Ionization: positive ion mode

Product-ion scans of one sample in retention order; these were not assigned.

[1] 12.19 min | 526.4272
peak_mz|RA [%]
523.6039|12.0
484.8610|12.0
457.0774|17.9
430.9185|10.5
422.9951|10.0
411.8893|13.7
411.8549|10.3
398.8950|11.7
362.9217|17.9
361.0244|13.1
334.9254|14.5
328.2015|12.2
327.1996|100.0
322.8845|21.1
320.9600|13.7
320.9558|17.1
318.8019|12.0
309.0107|11.4
271.0476|10.3
270.8587|13.4
265.0447|26.5
247.0338|12.5
245.1223|15.7
244.9578|10.0
226.9520|78.4
200.9512|18.5
198.9584|25.4
196.0173|10.0

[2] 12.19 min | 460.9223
peak_mz|RA [%]
457.0854|12.3
425.3661|11.5
420.8664|12.3
408.9553|12.3
393.8845|13.5
351.0349|11.5
334.9303|19.8
333.0336|12.7
269.0026|12.3
256.9560|28.2
256.9266|13.1
255.0652|11.5
250.9817|11.9
244.9841|11.1
239.0970|11.9
238.1748|13.1
236.9573|12.3
229.9407|11.5
227.1406|11.1
226.9975|10.7
226.9498|89.7
225.0516|13.5
218.9857|10.7
208.1058|14.3
203.0577|11.1
201.0536|15.1
200.9512|33.7
198.9566|100.0

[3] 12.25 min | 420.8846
peak_mz|RA [%]
419.2555|17.4
418.2356|13.6
418.2200|15.3
408.8965|12.7
404.1064|19.5
394.9254|14.8
372.9402|11.9
354.7042|11.9
353.9982|11.9
351.8873|12.3
345.0776|11.9
306.2591|12.7
305.9217|12.7
295.0268|11.9
289.2184|12.3
288.9452|12.7
262.9361|12.3
254.9454|11.4
247.1188|13.1
239.1657|14.0
239.1502|20.3
227.1613|15.7
226.9613|24.2
226.9499|54.2
223.1302|11.9
218.9494|21.2
216.9232|100.0
205.1923|12.7

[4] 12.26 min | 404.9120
peak_mz|RA [%]
390.7614|18.5
379.0668|18.0
373.2270|16.9
360.3120|34.3
339.3178|19.7
339.1571|15.7
339.0355|34.8
329.2090|15.7
314.9760|19.7
284.9390|21.9
275.8903|23.0
270.9770|32.6
269.1582|20.8
267.9942|15.7
267.9691|16.3
267.9343|20.2
267.9115|18.5
263.1148|16.9
247.1621|16.3
226.9599|42.7
226.9534|43.3
225.0528|27.0
224.9275|28.1
205.0059|16.9
200.9604|84.3
200.9503|100.0
200.9358|25.9
195.1182|15.7

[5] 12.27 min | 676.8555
peak_mz|RA [%]
663.4495|11.9
541.9020|7.3
541.8232|13.0
540.7819|6.9
496.9926|9.1
495.2661|10.3
482.9663|7.3
472.8982|7.3
470.9947|8.9
431.8438|6.7
430.9197|9.5
404.9138|30.2
402.9033|7.3
380.0211|7.3
379.0327|9.1
359.9795|7.5
356.9989|10.7
339.1559|9.5
336.9332|20.6
329.2418|7.5
308.8944|9.5
306.8931|11.7
281.9147|7.1
270.9860|8.9
226.9504|100.0
200.9697|14.6
200.9544|44.5
198.9558|7.9

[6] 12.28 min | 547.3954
peak_mz|RA [%]
478.8864|4.1
466.8776|4.6
458.8723|9.1
453.9865|4.1
419.3665|4.6
362.9356|4.2
361.0258|8.0
354.8963|4.9
347.8199|4.5
345.0520|5.1
342.8801|4.1
325.0977|5.7
324.0949|4.3
323.1497|24.0
311.0380|4.7
307.0045|5.2
306.1401|12.1
305.1372|100.0
303.8681|4.1
288.9205|4.3
274.9417|4.6
232.9159|5.0
226.9541|26.6
226.9507|22.0
226.9330|4.2
211.0213|7.3
200.9503|8.2
194.9409|5.0

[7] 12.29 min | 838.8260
peak_mz|RA [%]
836.6237|7.6
702.8666|23.3
644.0422|4.0
634.8806|8.2
616.8154|4.0
573.9661|3.8
571.8922|3.8
571.3798|4.4
566.8779|14.9
528.7673|3.9
463.8752|3.9
461.9057|3.9
430.9129|9.9
362.9274|19.8
362.9193|19.9
346.9858|4.6
335.0353|4.7
302.9676|4.2
270.9839|6.0
267.9284|4.8
243.9389|6.8
242.9229|10.5
227.9515|9.5
226.9926|10.2
226.9515|100.0
225.0551|5.2
200.9529|5.2
198.9603|4.9

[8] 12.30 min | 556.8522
peak_mz|RA [%]
444.9758|17.1
430.9178|22.3
424.9024|15.4
420.8890|25.3
418.9121|15.8
392.9080|17.1
389.9768|17.1
373.2198|16.1
371.2267|29.8
354.8872|16.8
352.8968|25.3
330.8493|16.4
316.0310|12.7
312.9877|12.7
310.9244|14.0
288.9201|33.9
284.9578|13.4
272.9474|14.4
270.9492|17.8
239.1728|13.4
227.9822|16.8
226.9525|100.0
225.0517|68.8
216.9215|56.8
200.9616|24.7
200.9494|46.2
199.1324|18.8
198.9516|29.8

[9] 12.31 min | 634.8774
peak_mz|RA [%]
564.9854|5.3
498.9055|11.5
498.9001|9.7
498.0408|5.4
497.0012|10.3
430.9606|7.6
430.9162|49.4
424.8908|5.7
362.9731|6.1
362.9572|5.5
362.9278|47.9
361.0253|17.1
294.9768|5.9
294.9399|24.5
293.0450|10.1
293.0341|6.3
256.9492|6.2
254.9756|5.4
247.0352|7.7
243.9453|8.8
242.9285|20.6
227.0575|7.0
226.9515|100.0
226.0548|10.8
225.0657|11.7
225.0513|22.2
200.9863|5.3
200.9572|6.6

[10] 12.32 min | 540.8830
peak_mz|RA [%]
472.8998|20.0
472.8307|8.2
420.8852|8.9
407.0393|11.3
404.9243|14.8
404.9062|8.2
362.9513|11.9
362.9261|9.1
355.0127|9.5
336.9650|15.2
336.9510|22.2
336.9281|100.0
335.0315|13.6
327.2233|8.6
327.2020|44.4
298.9707|10.1
288.9204|16.7
270.9779|15.2
268.9297|8.6
267.1017|15.6
265.0459|19.3
227.9535|11.5
226.9725|10.7
226.9511|37.0
220.9336|14.8
200.9934|9.7
200.9509|27.4
197.0230|8.2

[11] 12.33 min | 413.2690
peak_mz|RA [%]
413.2651|100.0
383.1999|21.9
355.0127|24.0
345.0808|71.2
344.9922|19.9
336.0266|22.6
310.9112|24.0
297.0390|19.2
289.2236|20.5
288.9253|30.1
285.1508|37.0
278.9780|20.5
268.9373|19.9
251.0277|19.9
239.2035|22.6
232.9075|19.2
231.1726|19.2
231.1028|21.2
226.9768|19.2
226.9498|72.6
220.9364|34.9
210.9824|20.5
210.9687|21.9
210.9421|22.6
207.1375|21.9
198.9342|19.2
197.1355|20.5
197.0044|22.6

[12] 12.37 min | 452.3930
peak_mz|RA [%]
444.9624|19.4
408.8005|20.0
403.9433|21.3
384.9399|21.3
382.9782|22.5
362.9121|31.9
340.9835|17.5
326.0309|18.8
320.0714|21.9
317.2186|16.9
281.9750|18.8
265.9407|20.6
256.9633|21.3
252.9728|20.6
246.9672|17.5
246.9422|55.0
245.1087|20.0
240.1575|23.1
239.1492|100.0
239.0213|17.5
229.9778|17.5
226.9503|98.1
225.0620|32.5
225.0482|17.5
212.9657|20.0
198.9709|18.1
197.9940|18.1
196.1695|16.9

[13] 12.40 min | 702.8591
peak_mz|RA [%]
654.9344|6.3
566.8972|8.9
544.9454|7.2
499.9006|9.7
498.9039|16.8
487.7983|5.7
458.8576|5.9
431.9170|5.7
430.9374|21.7
430.9076|46.5
422.9940|6.3
414.9455|5.7
362.9611|6.3
362.9230|43.9
362.8529|6.4
361.0302|17.0
361.0236|17.4
325.0227|7.5
300.8982|5.6
294.9137|5.9
288.9189|6.8
262.9236|6.0
242.9255|6.4
226.9505|100.0
225.0546|11.2
216.9171|10.2
200.9564|6.4
198.9572|5.6

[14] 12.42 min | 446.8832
peak_mz|RA [%]
434.9659|12.5
428.9284|12.2
413.3411|11.0
399.2986|10.6
399.0876|15.7
381.0723|11.4
377.9023|10.6
373.0289|12.9
372.2281|10.6
362.9188|11.0
353.0208|19.2
347.9927|14.1
347.9299|10.6
333.3465|11.4
317.8951|12.9
312.0351|12.5
299.1534|11.4
290.9392|10.2
285.2542|11.8
244.9122|10.6
243.9047|10.6
243.0233|11.0
242.9780|11.8
242.9239|100.0
241.0490|10.6
226.9500|39.6
213.1958|10.6
198.9558|11.0

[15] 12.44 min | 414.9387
peak_mz|RA [%]
413.3131|14.3
413.2653|88.7
397.3006|18.2
397.2426|13.8
388.9992|16.3
383.1819|14.8
364.1476|13.3
352.7061|13.3
345.0787|46.3
336.9282|23.6
330.9082|18.2
301.1212|13.8
288.9238|31.0
286.9372|18.2
279.0036|16.3
277.9001|16.3
247.1597|14.8
239.1491|17.7
239.1183|14.8
232.9042|25.1
229.9152|17.2
226.9546|100.0
220.9381|24.1
213.1936|14.8
213.1422|16.7
210.9720|30.1
204.0623|12.8
195.1074|15.3

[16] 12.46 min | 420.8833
peak_mz|RA [%]
365.9258|13.6
361.0345|16.1
355.1061|19.1
352.8930|21.6
337.1640|14.8
296.9836|14.0
292.9377|18.6
284.9903|17.8
272.9689|14.0
265.0452|13.6
244.8643|12.7
241.1441|13.1
239.1465|33.1
228.9900|13.1
226.9652|15.7
226.9478|100.0
225.0512|41.9
220.9464|30.5
220.9342|24.2
218.9449|13.6
218.9224|41.9
216.9809|12.7
216.9346|40.3
216.9232|66.5
198.9591|20.8
196.9721|13.6
195.1288|13.1
194.9834|16.9

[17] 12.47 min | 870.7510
peak_mz|RA [%]
870.7593|26.2
686.8821|6.5
600.5457|5.9
600.5027|10.3
599.5095|18.6
593.8925|5.6
574.4859|19.2
573.4843|50.1
556.8474|6.0
498.8988|9.6
443.2026|7.4
431.9170|6.3
430.9377|5.5
430.9190|6.9
382.9171|6.6
362.9251|14.6
352.8901|6.0
334.9315|6.6
309.2749|8.0
306.8970|5.3
305.9484|5.3
284.9582|7.8
275.9221|9.4
228.9530|9.4
226.9724|17.3
226.9524|100.0
200.9514|13.9
198.9494|10.3

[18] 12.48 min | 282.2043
peak_mz|RA [%]
282.2078|36.7
280.1221|7.7
280.0912|96.1
267.2329|6.6
267.1578|10.8
266.1954|8.9
252.2613|5.8
251.1199|9.6
250.1783|100.0
246.1043|11.6
244.9026|7.7
241.0942|10.8
226.9814|10.4
225.0643|10.4
224.7957|7.0
223.0227|7.7
221.0633|9.3
219.0332|7.3
218.0194|8.5
214.0236|12.0
213.0081|9.3
203.0926|8.5
202.9552|9.3
202.0577|7.3
201.0948|14.3
201.0666|9.6
198.1319|11.6
195.0989|8.9

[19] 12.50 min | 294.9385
peak_mz|RA [%]
290.8400|6.4
281.0837|10.0
277.1452|8.2
275.2346|5.9
265.0976|15.5
265.0328|11.8
261.1865|11.4
243.1976|10.5
238.2456|6.4
237.2377|5.9
237.1670|10.5
228.1868|5.9
227.9534|13.2
227.9094|11.4
226.9522|100.0
225.0545|95.5
221.1521|14.1
221.1179|9.1
220.0743|14.6
219.2145|12.3
204.0755|10.0
203.0926|12.3
203.0708|18.6
201.8184|6.4
201.0905|13.2
197.8712|13.2
195.1032|18.6

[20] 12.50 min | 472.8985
peak_mz|RA [%]
470.3233|5.0
457.8219|4.7
428.2027|4.7
407.0412|5.8
399.8861|4.7
389.9841|5.3
355.9016|4.9
355.8179|4.7
348.8214|6.4
339.0291|10.5
336.9262|11.4
336.7931|5.2
334.9527|5.0
304.9703|8.5
294.9184|15.4
271.8673|4.5
269.0075|5.0
267.9315|5.2
267.1015|7.7
251.8652|5.3
249.0694|4.5
246.8686|4.7
230.0684|4.5
226.9497|24.5
226.8845|5.0
225.0488|20.7
216.9200|7.7
200.9526|100.0

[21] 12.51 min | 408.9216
peak_mz|RA [%]
388.2960|19.0
381.9573|19.0
380.0390|34.8
351.2672|19.0
341.0344|19.6
334.9443|18.4
331.9867|22.2
322.8709|18.4
318.6789|34.2
311.0450|22.8
301.1424|22.8
282.9221|27.2
279.1800|17.7
273.9417|35.4
272.9471|100.0
245.1200|38.6
226.9532|48.1
220.9268|24.0
219.0151|18.4
218.8679|19.0
216.9619|19.0
206.9591|18.4
204.9709|34.2
204.9533|17.7
204.0755|17.1
196.1250|48.1
195.1352|17.1
195.1236|56.3

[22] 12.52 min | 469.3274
peak_mz|RA [%]
469.3285|30.4
420.3765|7.8
413.2700|9.6
413.2540|9.8
376.8912|7.8
356.9065|8.4
355.0502|7.1
305.9270|6.9
292.9277|8.9
284.1787|18.0
283.2591|7.8
283.1722|45.1
267.1076|11.1
262.9225|6.9
252.9474|7.1
249.1916|11.6
247.1388|10.4
247.1124|10.9
246.1209|27.8
245.1519|9.6
245.1156|100.0
243.2358|7.3
227.1728|6.9
226.9495|40.7
225.0528|13.5
216.9237|13.1
200.9624|10.2
194.9963|7.1

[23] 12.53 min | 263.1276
peak_mz|RA [%]
245.1159|11.3
245.0919|7.4
242.9326|5.1
234.9562|7.8
231.0516|5.5
225.1286|7.8
222.9679|9.4
221.0724|7.8
208.0837|12.1
207.1573|5.9
205.0870|10.9
205.0629|12.9
203.8022|5.1
203.0735|100.0
201.0232|9.8
196.0687|9.4

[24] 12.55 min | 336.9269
peak_mz|RA [%]
329.9565|22.6
323.1598|18.0
307.1089|21.8
291.2630|18.8
286.9237|30.8
268.1069|24.8
267.9816|21.8
267.9089|19.5
263.1198|20.3
261.0826|17.3
260.8872|18.0
257.8868|25.6
256.9486|22.6
255.2289|21.1
252.9620|17.3
246.1115|20.3
236.8748|21.1
234.8647|19.5
226.8914|18.8
225.0512|100.0
222.1092|23.3
220.9336|18.0
216.9223|19.5
216.9110|18.8
200.9516|18.8
198.8630|25.6
197.9014|17.3
195.1181|18.0

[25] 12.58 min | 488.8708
peak_mz|RA [%]
462.0299|11.2
439.0439|13.7
435.2128|10.5
429.3755|10.5
422.8703|14.4
392.9289|17.2
381.7960|19.7
361.0186|14.7
355.8323|10.5
352.9019|14.7
324.9465|11.2
322.9644|13.7
305.1991|10.5
300.9167|11.6
294.8900|11.2
285.9889|10.2
284.9583|24.9
284.9148|16.1
278.8987|10.9
256.9756|10.2
255.9142|10.5
246.9143|11.2
232.9069|10.5
226.9504|100.0
226.8753|12.3
225.0568|15.8
216.9249|99.7
200.9531|36.1

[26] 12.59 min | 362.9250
peak_mz|RA [%]
360.3919|7.1
360.3396|6.4
360.3251|7.1
345.2766|6.9
336.9279|6.6
327.2426|6.1
322.0078|8.3
320.0166|6.9
307.2591|6.6
304.9558|6.4
298.2353|8.3
268.9221|6.6
264.9331|6.9
259.0361|6.9
251.0786|6.6
248.9824|7.6
248.1385|6.1
244.8978|6.4
236.9172|8.3
226.9747|11.0
226.9543|100.0
226.0759|6.1
226.0552|13.2
225.0549|55.1
224.9449|5.9
224.9012|6.1
199.9936|6.6
197.1849|6.4

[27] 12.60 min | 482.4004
peak_mz|RA [%]
438.3353|10.1
423.0076|11.1
417.2719|10.1
417.0530|10.4
414.8721|18.8
395.3714|13.4
388.0245|10.1
387.9888|15.1
367.0624|13.1
360.9763|10.4
345.0832|11.4
338.9343|10.4
327.0599|10.4
322.8957|10.1
319.9919|13.4
301.2274|18.5
283.1758|100.0
283.1612|20.1
278.8834|11.4
265.7864|9.7
262.9088|10.4
250.9768|12.1
239.1396|11.4
232.8678|11.1
226.9641|14.1
226.9504|43.6
225.0735|9.7
225.0459|10.1

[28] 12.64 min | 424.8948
peak_mz|RA [%]
355.0118|3.7
290.8608|2.2
288.9571|2.6
288.9212|16.1
264.1275|2.6
247.1114|3.7
246.1475|2.7
246.1325|3.5
246.1176|6.2
245.1568|2.4
245.1183|100.0
239.1500|14.7
226.9698|2.9
226.9565|4.8
225.0488|3.6
220.9331|6.6
203.0824|5.3
203.0696|11.0

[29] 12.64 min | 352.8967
peak_mz|RA [%]
351.1496|19.5
340.0851|20.3
337.3073|23.3
334.2218|20.3
327.0211|20.3
309.9402|33.8
306.8599|31.6
305.0066|20.3
295.0977|25.6
279.0956|19.5
277.1809|20.3
269.0050|21.8
254.9893|24.1
254.9727|35.3
246.1254|27.1
245.1470|21.1
245.1207|34.6
239.1064|18.8
238.9266|18.0
226.0552|18.0
218.9290|21.1
216.9674|21.8
216.9319|33.8
216.9241|32.3
207.0119|22.6
203.0750|100.0
201.1578|21.8
197.8820|23.3

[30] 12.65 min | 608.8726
peak_mz|RA [%]
574.4743|11.6
564.9740|12.2
540.8971|13.2
533.9694|14.3
498.9000|15.7
473.8368|13.8
472.9012|23.0
430.9148|13.8
408.9180|14.3
406.9763|11.1
404.9146|64.8
403.0714|12.2
362.9264|12.4
361.0241|23.0
355.8965|11.4
342.8687|10.5
337.9332|11.1
336.9271|100.0
325.0125|11.6
311.0374|35.9
294.8743|21.1
265.0438|17.8
256.9635|12.4
232.9015|13.5
226.9507|87.8
225.0517|23.5
204.1498|12.2
200.9521|97.9

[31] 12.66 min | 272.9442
peak_mz|RA [%]
271.2039|15.5
257.1474|27.3
257.1008|13.6
255.1739|42.7
242.1888|12.7
240.1918|26.4
237.1882|23.6
237.1081|27.3
234.9561|16.4
234.2738|18.2
232.1908|20.9
229.9267|29.1
227.0413|14.6
225.1952|15.5
225.0522|100.0
219.8768|16.4
215.1201|27.3
215.0483|21.8
214.1468|20.0
212.1689|20.0
211.1155|22.7
208.0749|20.0
203.0053|20.0
201.0406|17.3

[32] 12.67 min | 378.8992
peak_mz|RA [%]
376.3446|24.8
376.2228|27.4
345.2652|27.4
338.0009|37.2
337.9821|39.8
337.9684|43.4
333.0471|49.6
323.0965|49.6
322.9441|35.4
312.9633|25.7
311.1326|24.8
295.9266|63.7
261.2162|33.6
243.9453|24.8
242.9312|28.3
240.8981|40.7
237.8889|23.9
234.9350|26.5
233.9576|29.2
233.8593|25.7
226.8914|23.9
216.1857|27.4
205.0870|23.9
204.0815|45.1
197.9595|25.7
197.0796|26.5
195.1318|100.0
195.1181|84.1

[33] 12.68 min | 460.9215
peak_mz|RA [%]
459.3922|9.9
459.3659|9.6
458.8608|10.8
451.0473|11.8
443.2429|11.1
441.1698|12.1
410.2657|9.6
397.3005|8.3
392.9120|13.7
392.0394|8.3
390.3106|8.9
377.9797|8.3
366.9016|10.2
362.0590|9.2
354.9636|8.6
322.9204|8.9
307.0016|8.3
296.8332|9.2
294.9347|9.2
280.9554|8.9
278.8885|8.6
254.9289|14.0
231.1447|9.2
226.9883|8.9
226.9491|80.9
225.0620|8.9
198.9925|8.6
198.9554|100.0

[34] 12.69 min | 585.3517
peak_mz|RA [%]
430.9174|10.0
382.9299|18.8
380.9392|15.9
379.9142|19.0
378.9084|25.9
371.2270|10.7
368.8658|11.2
366.1293|11.0
362.9594|11.7
355.0634|14.6
346.9055|14.1
336.9307|12.7
331.9284|11.2
320.8640|11.0
311.9506|12.0
311.0312|12.4
296.8630|10.0
280.9763|10.2
267.1052|12.9
262.9138|11.5
247.0340|9.5
243.1326|10.0
242.9889|11.7
242.9290|15.4
226.9527|100.0
225.0522|44.1
200.9531|27.8
198.9558|9.8

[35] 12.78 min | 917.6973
peak_mz|RA [%]
917.7013|100.0
915.7694|1.6
893.8663|1.2
836.4267|1.4
686.8807|1.4
601.0204|1.2
556.8733|1.2
538.9607|1.5
534.9559|1.5
479.2433|1.5
466.8836|1.2
464.9487|1.6
460.9482|1.2
430.9116|4.5
420.9102|1.2
369.8867|1.6
362.9284|2.5
362.9159|4.2
362.0275|1.3
306.8985|1.2
288.9255|2.2
242.9221|1.5
227.9517|2.3
226.9722|1.6
226.9517|19.5
216.9227|6.0
216.9088|1.9
198.9597|1.3

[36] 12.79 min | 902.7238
peak_mz|RA [%]
902.7263|100.0
900.6924|0.9
900.0914|0.9
899.7787|2.9
899.7525|1.6
898.8036|1.3
898.7650|1.0
623.5001|1.8
623.4843|0.9
622.4875|11.7
621.5651|1.2
621.4867|27.7
602.5249|1.0
602.5081|1.7
601.5055|3.8
600.5536|1.9
600.5043|9.7
599.5046|12.7
430.9119|2.0
362.9105|1.6
303.2308|2.0
285.0056|1.0
264.2339|1.5
263.2389|1.7
242.9252|1.2
226.9494|10.9
216.9185|1.3
198.9489|1.3

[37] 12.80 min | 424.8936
peak_mz|RA [%]
357.1462|3.7
288.9593|2.5
288.9214|9.3
286.1390|2.0
263.1292|2.1
246.1179|6.1
245.1651|2.2
245.1180|100.0
239.1712|2.6
239.1496|10.0
226.9483|5.8
225.0500|4.2
220.9527|3.1
220.9333|8.4
218.9225|3.8
203.0718|19.6

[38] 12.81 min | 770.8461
peak_mz|RA [%]
634.9373|4.2
634.8778|4.8
574.8495|3.8
566.8899|9.4
498.9228|5.2
498.8979|9.1
496.9977|3.3
479.2324|3.2
446.8816|4.6
430.9059|14.6
420.8912|4.5
419.0687|3.8
407.0164|3.2
392.9340|3.2
362.9319|12.6
362.9112|4.8
361.0275|4.6
288.9259|5.9
284.9607|3.2
242.9261|7.0
242.9176|8.8
227.0182|3.0
226.9952|3.0
226.9775|7.6
226.9503|100.0
225.0528|4.1
218.9131|3.3
216.9255|4.7

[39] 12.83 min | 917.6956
peak_mz|RA [%]
917.6976|100.0
915.8959|0.8
915.7340|0.7
898.9813|0.6
823.7979|0.6
622.8843|0.7
612.2004|0.7
610.9029|0.8
498.9086|0.6
498.8908|1.0
446.8890|0.7
430.9109|1.6
397.2303|0.6
396.8917|0.6
382.9139|0.8
362.9307|1.8
306.9086|0.7
270.9801|0.6
267.1038|0.8
253.2591|0.6
242.9243|0.8
226.9940|0.8
226.9745|0.7
226.9505|11.4
225.0543|0.6
198.9605|0.8

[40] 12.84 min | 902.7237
peak_mz|RA [%]
902.7293|100.0
900.7863|1.1
899.7785|3.4
898.7874|1.2
898.7639|0.9
623.4904|4.0
622.5352|1.7
622.4913|13.7
621.4839|31.0
602.5135|2.8
601.5104|6.3
600.5043|9.7
599.5025|25.6
303.2355|2.6
264.2369|1.4
263.2366|3.8
226.9512|7.3

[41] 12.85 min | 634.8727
peak_mz|RA [%]
608.8649|5.9
566.8880|5.2
498.9072|8.6
455.3116|5.3
430.9227|36.6
430.9090|41.1
414.8769|6.6
397.0582|4.3
362.9811|4.7
362.9234|56.6
362.8798|6.5
362.0312|6.3
361.0286|14.3
301.7032|4.4
294.9374|12.1
268.9939|4.6
266.9447|5.8
265.0454|10.9
250.8859|6.3
247.0357|5.1
242.9278|10.8
227.9523|5.3
226.9515|100.0
225.0544|22.1
220.9353|5.5
218.9205|6.3
200.9575|6.4
198.9554|13.1

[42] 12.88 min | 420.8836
peak_mz|RA [%]
419.2473|19.5
357.7609|16.3
353.1461|12.2
345.8144|13.1
345.1855|13.1
345.0519|13.6
341.2039|12.7
337.9458|13.6
330.2541|18.1
326.9657|12.2
295.9398|13.6
295.0161|15.8
286.9786|17.7
285.1843|12.2
284.9543|17.2
273.9536|12.2
273.0979|13.6
254.9771|13.1
239.1456|18.1
237.8936|13.1
237.0750|14.9
226.9494|54.7
218.0375|12.2
217.9335|22.6
216.9538|12.2
216.9214|100.0
209.1295|12.2
195.1245|14.9

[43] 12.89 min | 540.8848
peak_mz|RA [%]
522.8000|6.7
479.2358|8.1
472.8896|7.2
429.0362|6.7
407.0000|9.2
404.9120|33.9
398.9040|8.0
381.0812|6.9
373.8140|9.9
362.9333|7.2
338.9258|7.6
336.9267|100.0
335.0338|10.6
327.2181|11.0
327.2042|19.8
327.1891|17.1
304.9618|9.9
284.9850|7.6
280.8142|10.1
271.2590|7.6
267.1055|9.0
256.9720|9.0
248.0341|8.3
242.9238|11.5
227.9487|12.0
226.9496|45.6
225.0554|26.0
200.9518|39.4

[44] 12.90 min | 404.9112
peak_mz|RA [%]
387.0451|15.6
379.0309|30.6
373.1175|14.5
370.1311|15.1
360.3197|18.8
357.0837|16.1
326.0391|16.1
323.1598|17.7
294.0179|17.2
285.2412|14.5
284.2880|14.5
278.8527|20.4
267.9114|19.9
265.1673|14.5
261.0010|16.7
256.9167|14.5
244.8811|16.7
243.1940|22.0
242.9255|18.3
242.1697|15.6
240.1586|20.4
232.9005|14.5
216.9178|15.1
203.0103|19.4
202.9878|14.5
200.9744|20.4
200.9500|100.0
195.1224|16.1

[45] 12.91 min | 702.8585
peak_mz|RA [%]
634.8763|2.8
586.9151|3.1
573.9316|2.5
568.9087|2.6
566.8972|4.2
566.8768|2.7
564.9103|2.8
498.9012|9.6
455.2006|3.0
437.9571|4.1
430.9104|26.8
430.8518|2.5
420.8797|3.4
418.9762|3.1
362.9254|15.8
361.0539|2.6
361.0305|8.1
313.7274|2.7
306.8887|3.7
280.9784|2.8
266.9438|3.5
256.9622|3.1
244.9124|3.4
226.9516|100.0
225.0540|4.5
225.0452|4.7
218.9206|4.9
200.9516|3.9

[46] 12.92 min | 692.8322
peak_mz|RA [%]
623.9398|10.9
612.9135|15.5
558.8777|14.6
558.7983|11.5
556.9034|10.6
509.7493|11.9
492.8837|14.3
431.9296|11.2
430.9150|29.5
424.9051|10.3
420.9113|14.9
420.8808|45.6
404.8529|16.1
402.9865|14.9
375.8250|10.3
362.9292|60.2
344.8093|15.8
318.9544|11.5
288.9249|14.3
285.2024|11.9
236.9077|16.1
226.9803|15.2
226.9502|100.0
225.0541|41.9
220.9369|14.3
216.9320|13.7
216.9220|25.8
198.9558|12.5

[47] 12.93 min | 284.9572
peak_mz|RA [%]
276.7579|40.6
264.1935|68.8
262.8864|59.4
251.2145|78.1
251.1975|71.9
249.2748|46.9
240.2487|100.0
233.1154|62.5
225.2250|59.4
216.9290|59.4
214.0594|93.8
208.0947|71.9
199.0465|87.5
198.9579|87.5

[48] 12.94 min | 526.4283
peak_mz|RA [%]
526.4296|22.8
523.6070|34.0
465.7662|17.0
464.8647|16.0
448.1195|16.5
414.9236|23.3
387.9859|37.4
362.9275|24.8
361.0344|29.1
360.9966|18.9
346.9468|19.9
346.2130|16.5
336.9388|21.9
328.2090|41.3
327.2047|85.9
290.8712|16.0
283.1857|39.3
262.9138|20.9
257.2441|22.3
256.9584|22.3
252.9653|25.7
226.9698|18.4
226.9471|100.0
225.0688|17.5
216.9651|15.5
210.1069|16.0
200.9539|34.5
198.9575|21.9

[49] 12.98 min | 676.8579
peak_mz|RA [%]
663.4343|8.3
551.3290|7.5
540.8886|19.3
514.8743|7.7
474.9398|11.8
472.9011|24.8
430.9071|11.4
404.9376|13.6
404.9280|14.4
404.9110|29.5
362.9286|22.6
361.0170|12.2
347.0253|7.1
337.9937|7.7
336.9308|7.1
335.9087|8.3
312.0820|11.0
300.8965|10.8
295.1581|7.1
294.9175|10.0
288.9189|30.1
270.9799|12.0
266.0948|10.0
226.9693|21.8
226.9504|100.0
225.0488|24.6
200.9539|63.0
198.9526|8.7

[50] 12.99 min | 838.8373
peak_mz|RA [%]
836.2673|6.2
723.4552|4.5
713.8852|4.6
702.8738|8.7
702.8503|12.6
634.8947|8.8
634.8766|8.3
634.8477|4.1
566.9207|4.4
566.8865|15.7
564.9925|4.4
498.8973|6.8
496.9967|4.4
435.0946|5.9
430.9148|20.4
424.9039|4.8
378.9044|7.7
362.9287|21.7
361.0502|5.0
361.0274|5.3
352.8896|6.9
336.9265|7.6
288.9254|4.3
272.9381|4.5
242.9221|9.1
227.9509|4.4
226.9912|7.8
226.9519|100.0

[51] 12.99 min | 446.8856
peak_mz|RA [%]
444.3329|25.0
434.9541|25.9
412.3862|26.9
406.9670|25.9
394.9028|27.8
381.0752|25.9
380.9467|31.5
379.9166|27.8
341.0569|29.6
322.8819|28.7
318.9330|25.0
308.8793|38.9
286.8937|26.9
281.8567|27.8
281.0246|25.0
267.2253|27.8
258.9868|27.8
254.2491|26.9
243.9381|27.8
242.9360|38.0
242.9231|38.0
235.9709|27.8
232.9005|30.6
228.9552|25.0
226.9539|85.2
225.0560|100.0
200.9511|43.5
194.9321|24.1
